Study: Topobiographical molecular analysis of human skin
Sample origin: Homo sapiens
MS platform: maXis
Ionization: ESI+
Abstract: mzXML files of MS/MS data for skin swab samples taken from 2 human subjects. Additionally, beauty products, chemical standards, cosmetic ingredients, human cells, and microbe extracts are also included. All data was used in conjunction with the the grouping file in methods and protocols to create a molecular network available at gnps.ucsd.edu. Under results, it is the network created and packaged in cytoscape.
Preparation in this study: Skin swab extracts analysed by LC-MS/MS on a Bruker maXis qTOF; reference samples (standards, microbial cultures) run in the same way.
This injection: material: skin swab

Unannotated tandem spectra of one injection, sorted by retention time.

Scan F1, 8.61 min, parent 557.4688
+++, >30% at m/z 117.091 135.005 225.063 233.174 546.920 554.379 554.476 555.384 555.848.
++, 5-30% at m/z 173.153 175.131 203.127 231.199 259.189 291.214 292.223 299.314 484.362 491.922 503.422 550.879 553.881.

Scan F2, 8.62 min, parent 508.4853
+++, >30% at m/z 491.430.
++, 5-30% at m/z 131.086 133.085 149.097 155.180 177.112 221.140 233.179 239.150 239.174 242.809 291.211 341.338 359.904 365.124 366.307 415.845 450.817 461.727 466.026 489.275 492.435.

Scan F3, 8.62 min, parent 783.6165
+++, >30% at m/z 780.595 781.096 781.597.
++, 5-30% at m/z 115.111 117.091 173.154 174.154 231.194 772.084 775.064 782.098.
+, <5% at m/z 176.135 219.806 233.175 307.253 311.224 427.299 443.862 485.340 775.560 780.887 781.715.

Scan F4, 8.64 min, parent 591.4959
+++, >30% at m/z 115.111 117.090 173.153 175.134 231.193 569.439 579.898 580.402 582.948 583.455 587.914 588.413 589.411.
++, 5-30% at m/z 249.069 249.152 252.065 289.230 403.252 579.389 583.959 588.833 588.912.

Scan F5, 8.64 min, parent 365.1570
+++, >30% at m/z 141.116 158.964 164.078 243.096.

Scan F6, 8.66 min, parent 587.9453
+++, >30% at m/z 115.111 117.090 173.153 233.177 280.186 309.210 568.933 579.397 579.902 582.949 583.458 584.401.
++, 5-30% at m/z 231.198 289.233 306.679 349.284 569.422 580.400 580.919 582.420 585.449 586.151.

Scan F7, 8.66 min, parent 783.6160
+++, >30% at m/z 780.594 781.098 781.595.
++, 5-30% at m/z 115.110 173.154 231.195 233.176 782.105.
+, <5% at m/z 116.114 117.092 214.154 289.239 291.212 311.224 582.410 772.084 773.076 775.060 780.751 780.786 781.015 781.318.

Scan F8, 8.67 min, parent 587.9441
+++, >30% at m/z 115.111 173.153 579.397 579.903 582.950 583.453 584.407 585.462.
++, 5-30% at m/z 117.091 174.153 231.199 251.164 280.184 341.779 568.931 569.943 580.401 583.902 583.947 584.906.

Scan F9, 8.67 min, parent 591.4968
+++, >30% at m/z 173.153 568.928 582.950 583.455 587.912 588.412 588.916 589.422.
++, 5-30% at m/z 115.111 117.092 231.193 251.164 289.236 481.372 569.431 579.396 579.896 580.402 583.952 584.459 589.388 589.899.

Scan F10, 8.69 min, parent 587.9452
+++, >30% at m/z 115.112 173.154 231.193 579.400 579.899 582.949 583.454 584.413.
++, 5-30% at m/z 101.094 117.090 174.153 271.132 280.181 289.238 309.102 309.711 569.436 580.399 583.907 583.940 584.907 586.101.

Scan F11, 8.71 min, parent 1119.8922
+++, >30% at m/z 173.153 231.197 289.238.
++, 5-30% at m/z 107.964 115.112 117.091 175.134 176.141 232.198 233.173 249.209 290.240 291.217 307.251 347.279 349.257 365.290 405.320 463.363 523.395 582.898 1076.278.

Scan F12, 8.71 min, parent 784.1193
+++, >30% at m/z 780.594 781.095 781.598.
++, 5-30% at m/z 115.111 117.091 173.153 231.192 782.094 782.610.
+, <5% at m/z 116.114 233.175 241.192 272.696 289.236 338.251 369.249 371.243 582.903 679.461 772.585 773.081 774.555.
